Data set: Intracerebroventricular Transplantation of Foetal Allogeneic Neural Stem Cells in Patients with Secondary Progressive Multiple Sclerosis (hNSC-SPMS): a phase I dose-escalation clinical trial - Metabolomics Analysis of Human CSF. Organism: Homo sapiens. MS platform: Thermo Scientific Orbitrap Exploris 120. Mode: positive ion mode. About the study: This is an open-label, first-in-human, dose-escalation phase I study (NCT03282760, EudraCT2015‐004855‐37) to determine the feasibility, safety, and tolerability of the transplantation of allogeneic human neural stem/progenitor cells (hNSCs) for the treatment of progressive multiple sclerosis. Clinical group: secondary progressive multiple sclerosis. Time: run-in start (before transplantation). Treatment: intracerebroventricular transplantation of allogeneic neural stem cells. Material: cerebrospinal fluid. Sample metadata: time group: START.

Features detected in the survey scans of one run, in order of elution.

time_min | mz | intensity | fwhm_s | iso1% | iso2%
3.57 | 145.9792 | 5.5e4 | 19 | - | -
3.57 | 727.1435 | 5.1e4 | 2 | 74 | -
3.58 | 767.1362 | 4.5e5 | 4 | 67 | 46
3.59 | 99.0555 | 6.8e5 | 2 | - | -
3.59 | 83.0605 | 5.9e5 | 1 | - | -
3.59 | 124.0871 | 5.3e5 | 2 | - | -
3.59 | 123.0792 | 2.6e5 | 2 | - | -
3.59 | 87.0918 | 2.0e5 | 1 | - | -
3.59 | 163.0978 | 1.3e5 | 3 | - | -
3.59 | 101.0712 | 1.1e5 | 1 | - | -
3.59 | 112.0181 | 6.2e4 | 14 | - | -
3.59 | 179.0927 | 5.0e4 | 3 | - | -
3.59 | 123.9645 | 1.7e5 | 8 | - | -
3.59 | 135.0029 | 1.1e5 | 18 | - | -
3.60 | 704.4584 | 1.4e5 | 5 | 32 | -
3.60 | 737.1591 | 5.8e4 | 4 | 71 | 59
3.60 | 567.8924 | 5.5e4 | 11 | - | -
3.60 | 698.4995 | 1.2e5 | 5 | - | -
3.60 | 556.8602 | 6.4e4 | 11 | - | -
3.60 | 642.2110 | 4.9e4 | 3 | 63 | -
3.61 | 121.9663 | 2.8e5 | 13 | - | -
3.61 | 100.1123 | 4.7e4 | 19 | - | -
3.61 | 703.4550 | 3.2e5 | 4 | - | -
3.61 | 647.1663 | 8.7e4 | 3 | 59 | 34
3.61 | 498.9015 | 7.9e5 | 12 | - | -
3.61 | 294.9390 | 6.1e5 | 21 | 5 | -
3.61 | 718.2089 | 5.7e5 | 2 | 63 | 45
3.61 | 124.0871 | 5.5e5 | 1 | - | -
3.61 | 472.9021 | 2.2e5 | 13 | 9 | -
3.61 | 667.1769 | 1.2e5 | 5 | 65 | 39
3.61 | 101.0712 | 9.5e4 | 1 | - | -
3.61 | 699.5030 | 5.7e4 | 4 | - | -
3.62 | 945.2000 | 1.9e5 | 8 | 80 | 70
3.62 | 691.1747 | 1.2e5 | 5 | - | -
3.62 | 785.1658 | 1.1e5 | 3 | 43 | -
3.62 | 951.2089 | 5.8e4 | 7 | - | -
3.62 | 688.2169 | 5.4e4 | 5 | - | -
3.63 | 890.2339 | 1.6e5 | 6 | 71 | -
3.63 | 952.3039 | 9.8e4 | 6 | 72 | 88
3.63 | 953.2070 | 4.9e4 | 5 | 52 | -
3.64 | 686.2191 | 1.3e5 | 5 | 63 | -
3.64 | 692.1752 | 7.6e4 | 5 | 60 | 31
3.64 | 87.0918 | 2.4e5 | 2 | - | -
3.64 | 128.1184 | 2.1e5 | 2 | - | -
3.64 | 889.2332 | 1.8e5 | 8 | - | -
3.64 | 111.0919 | 1.2e5 | 2 | - | -
3.64 | 112.0871 | 7.3e4 | 2 | - | -
3.64 | 950.2861 | 5.9e4 | 7 | - | -
3.65 | 165.1135 | 5.1e4 | 4 | - | -
3.65 | 105.0425 | 4.7e4 | 12 | - | -
3.65 | 99.0555 | 6.7e5 | 2 | - | -
3.65 | 704.1934 | 6.3e5 | 2 | 66 | 47
3.65 | 124.0871 | 5.5e5 | 1 | - | -
3.65 | 83.0605 | 4.2e5 | 1 | - | -
3.65 | 101.0711 | 1.2e5 | 2 | - | -
3.65 | 153.1135 | 8.0e4 | 2 | - | -
3.65 | 95.0605 | 7.6e4 | 2 | - | -
3.65 | 777.1361 | 7.5e4 | 2 | 61 | 49
3.65 | 769.1150 | 5.0e4 | 2 | 62 | 72
3.65 | 108.0684 | 4.7e4 | 2 | - | -
3.65 | 669.1564 | 3.5e5 | 2 | 52 | 38
3.65 | 732.2248 | 5.4e4 | 2 | 71 | -
3.66 | 693.1173 | 3.2e5 | 2 | 59 | 45
3.66 | 688.1618 | 1.8e5 | 2 | 64 | 41
3.66 | 404.2361 | 1.2e5 | 3 | - | -
3.66 | 329.1596 | 7.4e4 | 5 | - | -
3.67 | 762.1809 | 3.9e5 | 2 | 60 | 45
3.67 | 536.1655 | 3.3e5 | 4 | 50 | 23
3.67 | 541.1213 | 1.9e5 | 4 | - | -
3.67 | 610.1846 | 1.3e5 | 5 | - | -
3.67 | 929.2686 | 1.1e5 | 2 | - | -
3.67 | 611.1850 | 8.9e4 | 4 | 52 | -
3.67 | 835.1242 | 5.9e4 | 2 | 75 | 35
3.67 | 746.1543 | 5.2e4 | 3 | - | -
3.67 | 427.2205 | 5.0e4 | 19 | - | -
3.68 | 767.1364 | 2.1e5 | 3 | 70 | 54
3.68 | 689.4821 | 9.7e4 | 2 | 32 | -
3.68 | 101.0711 | 8.9e4 | 1 | - | -
3.68 | 789.1173 | 4.6e4 | 2 | - | -
3.69 | 310.3105 | 3.9e5 | 2 | - | -
3.69 | 745.1536 | 1.2e5 | 3 | - | -
3.69 | 404.3500 | 5.4e4 | 2 | - | -
3.69 | 141.1023 | 7.3e4 | 19 | - | -
3.69 | 543.1182 | 4.9e4 | 3 | - | -
3.70 | 780.1941 | 7.0e5 | 2 | - | -
3.70 | 727.1441 | 7.5e4 | 1 | 60 | -
3.70 | 747.1540 | 6.6e4 | 2 | - | -
3.70 | 542.1215 | 6.6e4 | 5 | - | -
3.70 | 229.1410 | 5.5e4 | 5 | - | -
3.70 | 827.2434 | 4.6e4 | 2 | - | -
3.70 | 808.2242 | 7.6e4 | 1 | - | -
3.70 | 640.5006 | 7.5e4 | 1 | - | -
3.70 | 88.0758 | 7.2e4 | 9 | - | -
3.70 | 319.2995 | 6.8e4 | 1 | - | -
3.70 | 645.4548 | 2.6e5 | 2 | 45 | -
3.70 | 109.0225 | 4.9e4 | 2 | - | -
3.71 | 80.0370 | 2.2e5 | 6 | - | -
3.71 | 751.1429 | 7.7e4 | 2 | - | -
3.71 | 917.1644 | 5.0e5 | 5 | - | -
3.71 | 248.0589 | 3.5e5 | 5 | - | -
3.71 | 281.0514 | 1.3e5 | 4 | - | -
3.71 | 225.0605 | 1.2e5 | 4 | - | -
3.71 | 595.1554 | 4.5e4 | 3 | - | -
3.72 | 355.0701 | 7.3e5 | 5 | - | -
3.72 | 849.1757 | 4.9e5 | 5 | 85 | 61
3.72 | 299.0618 | 4.0e5 | 4 | - | -
3.72 | 389.1119 | 3.4e5 | 5 | - | -
3.72 | 300.0611 | 1.1e5 | 5 | - | -
3.72 | 170.0964 | 9.3e4 | 24 | - | -
3.72 | 828.2430 | 7.3e4 | 2 | - | -
3.72 | 503.1079 | 5.8e5 | 3 | 31 | 24
3.72 | 725.1631 | 4.3e5 | 3 | 52 | 48
3.72 | 601.4287 | 4.3e5 | 2 | 32 | -
3.72 | 766.1646 | 3.0e5 | 4 | 76 | 42
3.72 | 535.1705 | 2.6e5 | 4 | - | -
3.72 | 765.1584 | 2.0e5 | 4 | - | -
3.72 | 357.0669 | 2.0e5 | 3 | - | -
3.72 | 382.0445 | 1.4e5 | 5 | - | -
3.72 | 808.2612 | 1.3e5 | 6 | - | -
3.72 | 415.0368 | 1.1e5 | 4 | - | -
3.72 | 299.0794 | 8.7e4 | 3 | - | -
3.72 | 872.1609 | 8.3e4 | 5 | 88 | -
3.72 | 373.0808 | 7.0e4 | 5 | - | -
3.72 | 323.0769 | 5.4e4 | 3 | - | -
3.73 | 806.1682 | 7.2e5 | 5 | - | -
3.73 | 297.0825 | 6.5e5 | 4 | - | -
3.73 | 919.1601 | 2.6e5 | 5 | - | -
3.73 | 359.0285 | 1.7e5 | 4 | - | -
3.73 | 391.1089 | 9.2e4 | 6 | - | -
3.73 | 790.2462 | 1.3e5 | 4 | - | -
3.73 | 67.0416 | 9.6e4 | 4 | - | -
3.73 | 390.1116 | 7.6e4 | 5 | - | -
3.74 | 429.0890 | 3.1e5 | 4 | 39 | 23
3.74 | 322.0777 | 2.0e5 | 5 | - | -
3.74 | 808.1684 | 1.4e5 | 4 | - | -
3.74 | 789.1799 | 1.4e5 | 5 | - | -
3.74 | 751.1416 | 9.3e4 | 3 | - | -
3.74 | 523.1338 | 6.9e4 | 2 | - | -
3.74 | 356.0694 | 1.8e5 | 4 | - | -
3.74 | 308.0257 | 1.8e5 | 4 | - | -
3.74 | 374.0982 | 7.7e4 | 3 | - | -
3.74 | 298.0819 | 1.4e5 | 4 | - | -
3.75 | 791.2475 | 1.1e5 | 4 | - | -
3.75 | 557.4026 | 6.3e5 | 2 | 35 | 10
3.75 | 669.1565 | 5.5e5 | 2 | 55 | 45
3.75 | 918.1659 | 3.0e5 | 5 | - | -
3.75 | 920.1607 | 1.6e5 | 5 | - | -
3.75 | 552.4473 | 5.1e4 | 1 | - | -
3.76 | 780.1936 | 5.6e5 | 2 | - | -
3.76 | 807.1653 | 4.1e5 | 5 | - | -
3.76 | 852.1721 | 1.6e5 | 4 | - | -
3.76 | 871.1587 | 1.6e5 | 5 | - | -
3.76 | 513.3765 | 7.4e5 | 2 | 24 | -
3.76 | 80.0495 | 6.4e5 | 23 | - | -
3.76 | 745.1530 | 1.3e5 | 2 | - | -
3.76 | 827.2432 | 9.9e4 | 1 | - | -
3.77 | 69.0447 | 3.1e5 | 3 | - | -
3.77 | 147.9836 | 2.5e5 | 2 | - | -
3.77 | 616.1397 | 5.9e4 | 2 | - | -
3.77 | 270.9778 | 1.7e5 | 2 | - | -
3.77 | 217.1046 | 1.3e5 | 4 | - | -
3.77 | 105.0425 | 1.2e5 | 3 | - | -
3.77 | 293.2086 | 7.5e4 | 3 | - | -
3.77 | 229.1409 | 6.5e4 | 2 | - | -
3.77 | 100.1123 | 6.2e4 | 2 | - | -
3.78 | 83.0604 | 8.6e5 | 1 | - | -
3.78 | 87.0918 | 5.6e5 | 1 | - | -
3.78 | 101.0712 | 3.1e5 | 2 | - | -
3.78 | 610.1848 | 2.3e5 | 3 | 50 | 39
3.78 | 261.1309 | 1.1e5 | 5 | - | -
3.78 | 127.0867 | 1.0e5 | 2 | - | -
3.78 | 656.2261 | 9.0e4 | 2 | - | -
3.78 | 474.9403 | 8.9e4 | 1 | - | -
3.78 | 789.6194 | 6.3e4 | 1 | - | -
3.78 | 305.1570 | 5.8e4 | 2 | - | -
3.78 | 307.1880 | 5.7e4 | 2 | - | -
3.78 | 166.0975 | 4.6e4 | 2 | - | -
3.78 | 216.9227 | 7.5e5 | 2 | - | -
3.78 | 472.9022 | 7.3e5 | 2 | 7 | -
3.78 | 469.3501 | 5.0e5 | 2 | 29 | -
3.78 | 420.8851 | 4.1e5 | 2 | - | -
3.78 | 352.8976 | 3.5e5 | 2 | - | -
3.78 | 556.8603 | 3.0e5 | 1 | - | -
3.78 | 624.8478 | 3.0e5 | 1 | - | -
3.78 | 692.8344 | 2.4e5 | 1 | - | -
3.78 | 411.0939 | 2.3e5 | 3 | 34 | -
3.78 | 135.0029 | 2.1e5 | 2 | - | -
3.78 | 760.8233 | 2.1e5 | 1 | - | -
3.78 | 422.8821 | 1.8e5 | 1 | - | -
3.78 | 859.8334 | 1.7e5 | 1 | - | -
3.78 | 828.8115 | 1.5e5 | 1 | - | -
3.78 | 490.8694 | 1.3e5 | 2 | - | -
3.78 | 354.8947 | 1.3e5 | 1 | - | -
3.78 | 558.8568 | 1.1e5 | 1 | - | -
3.78 | 284.9102 | 9.9e4 | 1 | - | -
3.78 | 818.2576 | 9.3e4 | 2 | - | -
3.78 | 626.8447 | 8.9e4 | 2 | - | -
3.78 | 615.1399 | 7.2e4 | 1 | - | -
3.78 | 542.1215 | 6.4e4 | 2 | - | -
3.79 | 707.1696 | 5.2e5 | 3 | 67 | 38
3.79 | 744.8528 | 4.0e5 | 2 | - | -
3.79 | 488.8725 | 3.9e5 | 2 | - | -
3.79 | 872.8319 | 3.7e5 | 1 | - | -
3.79 | 804.8448 | 3.2e5 | 1 | - | -
3.79 | 676.8646 | 3.1e5 | 2 | - | -
3.79 | 880.8264 | 2.3e5 | 1 | - | -
3.79 | 736.8573 | 2.1e5 | 1 | - | -
3.79 | 948.8131 | 2.1e5 | 1 | - | -
3.79 | 218.9197 | 2.0e5 | 2 | - | -
3.79 | 590.2673 | 1.6e5 | 2 | 51 | -
3.79 | 896.7957 | 1.5e5 | 1 | - | -
3.79 | 812.8389 | 1.0e5 | 1 | - | -
3.79 | 835.6650 | 7.9e4 | 2 | - | -
3.79 | 114.0664 | 7.9e4 | 3 | - | -
3.79 | 335.2193 | 7.8e4 | 2 | - | -
3.79 | 834.6007 | 7.6e4 | 2 | - | -
3.79 | 808.5836 | 6.6e5 | 2 | 37 | 20
3.79 | 629.1954 | 5.5e5 | 8 | - | -
3.79 | 940.8201 | 3.0e5 | 1 | - | -
3.79 | 88.1122 | 2.9e5 | 2 | - | -
3.79 | 974.8136 | 2.5e5 | 1 | - | -
3.79 | 84.0809 | 2.0e5 | 5 | - | -
3.79 | 893.8273 | 1.2e5 | 1 | - | -
3.79 | 961.8141 | 1.2e5 | 1 | - | -
3.79 | 876.5708 | 1.0e5 | 2 | - | -
3.79 | 383.2041 | 1.0e5 | 4 | - | -
3.79 | 693.1172 | 7.7e4 | 2 | - | -
3.79 | 760.5858 | 7.0e4 | 1 | - | -
3.79 | 538.1448 | 8.5e5 | 3 | 48 | 28
3.79 | 230.1400 | 5.9e5 | 1 | - | -
3.79 | 649.1244 | 5.7e5 | 1 | 44 | 42
3.79 | 508.8569 | 5.6e5 | 1 | - | -
3.79 | 105.9538 | 5.6e5 | 1 | - | -
3.79 | 216.0192 | 4.3e5 | 1 | - | -
3.79 | 521.1183 | 4.1e5 | 3 | - | -
3.79 | 787.6045 | 3.3e5 | 4 | - | -
3.79 | 213.1417 | 3.1e5 | 1 | - | -
3.79 | 330.2037 | 2.2e5 | 1 | - | -
3.79 | 413.8851 | 2.1e5 | 2 | - | -
3.79 | 194.1174 | 1.4e5 | 1 | - | -
3.79 | 523.1159 | 1.0e5 | 1 | - | -
3.79 | 782.5680 | 1.0e5 | 1 | - | -
3.79 | 360.3190 | 9.8e4 | 1 | - | -
3.80 | 440.8692 | 7.7e5 | 1 | - | -
3.80 | 209.9460 | 7.5e5 | 1 | - | -
3.80 | 559.0743 | 6.2e5 | 2 | 38 | -
3.80 | 156.9900 | 4.3e5 | 1 | - | -
3.80 | 200.9724 | 4.0e5 | 11 | - | -
3.80 | 450.8245 | 3.8e5 | 1 | - | -
3.80 | 168.9195 | 3.6e5 | 1 | - | -
3.80 | 224.9885 | 2.5e5 | 9 | - | -
3.80 | 575.1056 | 2.1e5 | 1 | - | -
3.80 | 190.0713 | 1.0e5 | 2 | - | -
3.80 | 407.0662 | 7.9e5 | 2 | 64 | -
3.80 | 408.0657 | 7.0e5 | 2 | 51 | -
3.80 | 95.0440 | 6.0e5 | 1 | - | -
3.80 | 92.5036 | 3.9e5 | 3 | - | -
3.80 | 409.0650 | 3.8e5 | 1 | - | -
3.80 | 291.8848 | 3.5e5 | 1 | - | -
3.80 | 83.5360 | 3.4e5 | 1 | - | -
3.80 | 493.7291 | 3.4e5 | 3 | - | -
3.80 | 332.9111 | 3.4e5 | 1 | - | -
3.80 | 78.9990 | 3.4e5 | 4 | - | -
3.80 | 307.8999 | 3.3e5 | 1 | - | -
3.80 | 354.9320 | 3.2e5 | 2 | - | -
3.80 | 133.5301 | 2.9e5 | 3 | - | -
3.80 | 74.5305 | 2.2e5 | 1 | - | -
3.80 | 331.9150 | 1.8e5 | 5 | - | -
3.80 | 336.3262 | 1.7e5 | 3 | - | -
3.81 | 184.0015 | 8.4e5 | 2 | - | -
3.81 | 188.9785 | 8.0e5 | 1 | - | -
3.81 | 185.9834 | 7.8e5 | 2 | - | -
3.81 | 132.0352 | 7.8e5 | 3 | - | -
3.81 | 226.0121 | 6.7e5 | 1 | - | -
3.81 | 420.2897 | 6.0e5 | 3 | - | -
3.81 | 271.9164 | 6.0e5 | 2 | - | -
3.81 | 119.5281 | 5.6e5 | 2 | - | -
3.81 | 108.5177 | 5.0e5 | 2 | - | -
3.81 | 175.4917 | 4.8e5 | 3 | - | -
3.81 | 142.9912 | 4.8e5 | 2 | - | -
3.81 | 130.0350 | 4.5e5 | 1 | - | -
3.81 | 145.9544 | 4.3e5 | 2 | - | -
3.81 | 185.9970 | 4.2e5 | 2 | - | -
3.81 | 118.0294 | 4.0e5 | 2 | - | -
3.81 | 133.0330 | 3.8e5 | 2 | - | -
3.81 | 154.4857 | 3.7e5 | 2 | - | -
3.81 | 161.9696 | 3.6e5 | 3 | - | -
3.81 | 187.9997 | 3.5e5 | 1 | - | -
3.81 | 157.9885 | 3.5e5 | 3 | - | -
3.81 | 359.8188 | 3.3e5 | 5 | - | -
3.81 | 123.0405 | 3.1e5 | 2 | - | -
3.81 | 246.8625 | 2.9e5 | 2 | - | -
3.81 | 420.2656 | 2.8e5 | 2 | - | -
3.81 | 69.9937 | 2.7e5 | 4 | - | -
3.81 | 120.5257 | 2.6e5 | 3 | - | -
3.81 | 228.0076 | 2.3e5 | 2 | - | -
3.81 | 104.0304 | 2.1e5 | 2 | - | -
3.81 | 398.3404 | 1.8e5 | 4 | - | -
3.81 | 303.9042 | 1.5e5 | 4 | - | -
3.81 | 92.0051 | 1.3e5 | 1 | - | -
3.81 | 142.9619 | 8.3e5 | 4 | - | -
3.81 | 167.9864 | 8.1e5 | 2 | - | -
3.81 | 224.0117 | 7.7e5 | 4 | - | -
3.81 | 285.8936 | 7.1e5 | 4 | - | -
3.81 | 112.5167 | 5.9e5 | 2 | - | -
3.81 | 117.9596 | 5.2e5 | 3 | - | -
3.81 | 326.9202 | 5.0e5 | 4 | - | -
3.81 | 120.0256 | 4.7e5 | 2 | - | -
3.81 | 77.5003 | 3.9e5 | 1 | - | -
3.81 | 113.5184 | 3.9e5 | 2 | - | -
3.81 | 483.2608 | 3.8e5 | 1 | - | -
3.81 | 143.9809 | 3.5e5 | 2 | - | -
3.81 | 113.5280 | 2.9e5 | 3 | - | -
3.81 | 211.0106 | 2.8e5 | 2 | - | -
3.81 | 125.5356 | 2.6e5 | 5 | - | -
3.81 | 70.0126 | 2.6e5 | 5 | - | -
3.81 | 208.0152 | 2.6e5 | 3 | - | -
3.81 | 92.0065 | 2.4e5 | 2 | - | -
3.81 | 163.4910 | 2.3e5 | 1 | - | -
3.81 | 270.1061 | 2.2e5 | 4 | - | -
3.81 | 91.0277 | 2.1e5 | 4 | - | -
3.81 | 119.5154 | 1.9e5 | 6 | - | -
3.81 | 407.3456 | 1.9e5 | 3 | - | -
3.81 | 175.4800 | 1.9e5 | 2 | - | -
3.81 | 412.7775 | 1.7e5 | 1 | - | -
3.81 | 133.0317 | 1.7e5 | 4 | - | -
3.81 | 812.6166 | 1.4e5 | 3 | - | -
3.81 | 137.0001 | 1.4e5 | 2 | - | -
3.82 | 433.2978 | 8.7e5 | 3 | 61 | -
3.82 | 137.9875 | 7.7e5 | 4 | - | -
3.82 | 299.8788 | 7.3e5 | 2 | - | -
3.82 | 786.6014 | 6.8e5 | 5 | - | -
3.82 | 101.5090 | 6.7e5 | 2 | - | -
3.82 | 248.1476 | 6.3e5 | 4 | - | -
3.82 | 196.0168 | 6.2e5 | 5 | - | -
3.82 | 158.9861 | 5.7e5 | 7 | - | -
3.82 | 313.8937 | 5.7e5 | 2 | - | -
3.82 | 131.0349 | 5.4e5 | 2 | - | -
3.82 | 142.9591 | 5.1e5 | 5 | - | -
3.82 | 203.0218 | 4.3e5 | 3 | - | -
3.82 | 344.9040 | 3.4e5 | 1 | - | -
3.82 | 122.9639 | 3.3e5 | 4 | - | -
3.82 | 217.0070 | 3.3e5 | 2 | - | -
3.82 | 96.5149 | 3.1e5 | 3 | - | -
3.82 | 143.9969 | 3.1e5 | 2 | - | -
3.82 | 148.9689 | 3.0e5 | 1 | - | -
3.82 | 239.2370 | 2.8e5 | 6 | - | -
3.82 | 131.0231 | 2.7e5 | 4 | - | -
3.82 | 134.9539 | 2.4e5 | 2 | - | -
3.82 | 119.5174 | 1.8e5 | 6 | - | -
3.82 | 261.4652 | 1.7e5 | 5 | - | -
3.82 | 407.7558 | 1.6e5 | 3 | - | -
3.82 | 83.0379 | 1.5e5 | 7 | - | -
3.82 | 91.0012 | 1.5e5 | 5 | - | -
3.82 | 95.0030 | 8.0e5 | 2 | - | -
3.82 | 104.0084 | 6.5e5 | 2 | - | -
3.82 | 193.9773 | 6.5e5 | 2 | - | -
3.82 | 119.0293 | 6.4e5 | 1 | - | -
3.82 | 213.0114 | 6.2e5 | 2 | - | -
3.82 | 132.9551 | 5.0e5 | 3 | - | -
3.82 | 162.9845 | 4.9e5 | 2 | - | -
3.82 | 302.9162 | 4.9e5 | 5 | - | -
3.82 | 103.0111 | 4.9e5 | 2 | - | -
3.82 | 215.0082 | 4.8e5 | 2 | - | -
3.82 | 123.9549 | 4.3e5 | 2 | - | -
3.82 | 125.9537 | 3.6e5 | 2 | - | -
3.82 | 630.1925 | 3.3e5 | 7 | 60 | -
3.82 | 346.9009 | 3.3e5 | 1 | - | -
3.82 | 116.5168 | 3.2e5 | 3 | - | -
3.82 | 348.8990 | 3.2e5 | 1 | - | -
3.82 | 114.5158 | 2.9e5 | 2 | - | -
3.82 | 317.8896 | 2.9e5 | 2 | - | -
3.82 | 122.5249 | 2.8e5 | 4 | - | -
3.82 | 213.9462 | 2.7e5 | 3 | - | -
3.82 | 334.0466 | 2.3e5 | 2 | - | -
3.82 | 189.9959 | 2.1e5 | 2 | - | -
3.82 | 222.0325 | 2.0e5 | 3 | - | -
3.82 | 522.1186 | 1.9e5 | 3 | - | -
3.82 | 399.7642 | 1.9e5 | 3 | 65 | -
3.82 | 788.6155 | 1.9e5 | 5 | - | -
3.82 | 288.8889 | 1.8e5 | 2 | - | -
3.82 | 117.0154 | 1.6e5 | 2 | - | -
3.82 | 105.9633 | 1.3e5 | 2 | - | -
3.83 | 421.2654 | 8.3e5 | 4 | 36 | -
3.83 | 121.9580 | 6.9e5 | 2 | - | -
3.83 | 178.9907 | 6.1e5 | 7 | - | -
3.83 | 115.5174 | 5.7e5 | 3 | - | -
3.83 | 169.9603 | 4.4e5 | 2 | - | -
3.83 | 95.0041 | 3.8e5 | 1 | - | -
3.83 | 433.7718 | 3.8e5 | 2 | - | -
3.83 | 157.9738 | 3.8e5 | 4 | - | -
3.83 | 169.9773 | 3.7e5 | 4 | - | -
3.83 | 333.0474 | 3.6e5 | 6 | - | -
3.83 | 315.8905 | 3.4e5 | 2 | - | -
3.83 | 72.9907 | 3.3e5 | 2 | - | -
3.83 | 186.0003 | 3.2e5 | 3 | - | -
3.83 | 81.9959 | 3.2e5 | 2 | - | -
3.83 | 104.0095 | 2.8e5 | 2 | - | -
3.83 | 107.5175 | 2.4e5 | 4 | - | -
3.83 | 456.1681 | 2.3e5 | 4 | - | -
